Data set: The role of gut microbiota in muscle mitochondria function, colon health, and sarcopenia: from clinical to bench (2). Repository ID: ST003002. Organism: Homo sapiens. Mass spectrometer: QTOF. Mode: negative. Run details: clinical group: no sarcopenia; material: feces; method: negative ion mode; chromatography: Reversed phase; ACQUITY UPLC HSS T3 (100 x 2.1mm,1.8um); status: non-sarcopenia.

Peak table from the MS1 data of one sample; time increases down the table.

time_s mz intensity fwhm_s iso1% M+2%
328 427.177 3.8e2 3 - -
328 430.225 3.0e2 2 - -
328 301.034 1.2e3 17 - -
328 569.313 5.2e2 6 - -
328 499.207 3.4e2 2 - -
328 157.087 2.8e2 3 - -
329 379.212 6.3e2 3 - -
329 268.953 2.8e2 7 - -
329 225.113 9.9e2 3 - -
329 216.956 2.5e2 3 - -
330 373.092 6.4e2 4 - -
330 493.206 5.8e2 3 - -
330 119.947 4.8e2 167 - -
330 345.228 3.8e2 2 - -
330 605.296 2.6e2 4 - -
331 165.019 1.3e3 3 - -
331 387.201 8.0e2 4 - -
331 491.913 3.8e2 2 - -
332 327.217 4.8e2 9 - -
332 184.877 3.6e2 6 - -
333 391.178 4.5e2 22 - -
334 241.144 4.1e2 76 - -
335 201.889 3.4e2 8 - -
335 168.914 3.0e2 4 - -
336 192.958 1.0e3 133 - -
336 223.841 9.9e2 85 - -
336 258.819 5.4e2 155 - -
337 378.976 6.3e2 12 - -
337 454.051 4.7e2 3 - -
337 201.149 3.8e2 8 - -
337 261.171 3.7e2 14 - -
337 254.949 3.5e2 17 - -
337 317.031 3.7e2 14 - -
337 261.813 3.1e2 4 - -
337 249.978 2.8e2 6 - -
338 141.128 2.8e2 4 - -
338 172.994 1.0e3 4 - -
338 367.209 4.3e2 2 - -
338 200.905 2.8e2 3 - -
339 413.199 1.1e3 4 36 -
339 466.264 3.3e2 4 - -
339 404.272 3.2e2 4 - -
340 82.954 6.2e2 51 - -
340 363.180 5.4e2 3 - -
340 206.975 2.6e2 3 - -
340 220.846 6.6e2 85 - -
341 485.219 1.2e3 4 30 -
341 413.164 3.7e2 4 - -
341 410.192 3.1e2 7 - -
341 119.037 2.5e2 5 - -
341 127.113 1.0e3 31 - -
341 195.933 8.9e2 140 - -
342 268.953 3.4e2 3 - -
342 300.023 2.8e2 4 - -
343 197.930 3.1e2 9 - -
343 499.206 3.1e2 2 - -
343 470.275 6.8e2 4 - -
343 413.256 2.7e2 2 - -
344 193.816 5.3e2 87 - -
344 445.254 4.3e2 2 - -
344 364.940 1.2e3 3 - -
344 443.256 1.1e3 4 - -
344 160.110 5.7e2 2 - -
344 158.094 4.7e2 2 - -
344 249.084 3.0e2 2 - -
345 366.937 1.1e3 3 - -
345 218.079 4.9e2 3 - -
345 194.956 4.4e2 57 - -
345 286.102 4.4e2 2 - -
345 203.093 4.1e2 3 - -
345 138.020 3.0e2 5 - -
345 143.107 2.4e2 4 - -
345 445.189 5.6e2 9 - -
345 254.948 3.4e2 9 - -
346 283.119 6.6e2 2 - -
346 351.992 6.2e2 4 - -
346 353.990 4.2e2 2 - -
346 249.110 6.1e2 4 - -
346 405.264 3.7e2 3 - -
347 443.174 5.3e2 2 - -
347 389.967 3.2e2 2 - -
347 183.139 8.5e2 5 - -
348 378.109 4.4e2 2 - -
349 255.159 3.8e2 9 - -
350 485.220 1.1e3 4 - -
350 536.321 6.9e2 3 - -
350 182.929 2.7e2 2 - -
352 527.267 4.6e2 8 - -
352 514.284 3.9e2 4 - -
352 301.071 3.9e2 2 - -
352 410.193 3.3e2 2 - -
352 392.228 7.0e2 4 - -
352 371.188 6.5e2 6 - -
352 443.255 6.2e2 4 - -
352 365.209 6.0e2 5 - -
352 78.959 4.0e2 46 - -
352 257.175 3.4e2 20 - -
353 800.405 6.1e2 2 - -
353 797.429 4.0e2 2 - -
353 127.871 3.0e2 7 - -
